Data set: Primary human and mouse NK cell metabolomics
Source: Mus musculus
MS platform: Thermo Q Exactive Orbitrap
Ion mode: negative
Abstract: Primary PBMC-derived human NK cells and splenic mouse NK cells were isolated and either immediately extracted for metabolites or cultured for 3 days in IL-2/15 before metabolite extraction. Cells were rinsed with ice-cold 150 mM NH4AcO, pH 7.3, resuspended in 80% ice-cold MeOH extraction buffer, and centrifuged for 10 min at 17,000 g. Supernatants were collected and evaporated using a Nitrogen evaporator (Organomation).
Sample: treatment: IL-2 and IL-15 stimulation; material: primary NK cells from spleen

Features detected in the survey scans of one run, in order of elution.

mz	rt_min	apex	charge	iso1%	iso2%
71.013	4.54	1.2e4	-	-	-
209.093	4.54	1.1e4	-	-	-
167.070	4.54	1.1e4	-	-	-
692.561	4.54	1.0e4	-	-	-
115.003	4.54	8.1e3	-	-	-
166.046	4.58	4.4e4	-	-	-
184.952	4.58	3.9e4	-	-	-
261.150	4.58	2.1e4	-	-	-
94.976	4.58	2.0e4	-	-	-
330.999	4.58	1.7e4	-	-	-
253.144	4.58	1.6e4	-	-	-
318.164	4.58	1.3e4	-	-	-
191.071	4.58	1.2e4	-	-	-
396.133	4.58	1.1e4	-	-	-
130.094	4.58	1.0e4	-	-	-
144.066	4.62	2.3e4	-	-	-
305.160	4.62	1.9e4	-	-	-
163.039	4.62	1.7e4	-	-	-
261.113	4.62	1.4e4	-	-	-
242.103	4.62	1.3e4	-	-	-
345.192	4.62	1.3e4	-	-	-
402.170	4.62	1.2e4	-	-	-
167.050	4.62	1.2e4	-	-	-
169.053	4.62	1.1e4	-	-	-
308.115	4.62	1.1e4	-	-	-
632.255	4.66	2.1e4	-	-	-
172.105	4.66	2.0e4	-	-	-
715.048	4.66	1.5e4	-	-	-
543.523	4.66	1.5e4	-	-	-
88.003	4.66	1.4e4	-	-	-
244.119	4.66	1.3e4	-	-	-
153.055	4.66	1.2e4	-	-	-
182.931	4.66	1.0e4	-	-	-
223.108	4.66	9.2e3	-	-	-
102.019	4.70	1.3e4	-	-	-
133.086	4.70	1.2e4	-	-	-
170.118	4.70	1.1e4	-	-	-
294.063	4.74	4.1e4	-	-	-
110.975	4.74	2.5e4	-	-	-
317.139	4.74	2.1e4	-	-	-
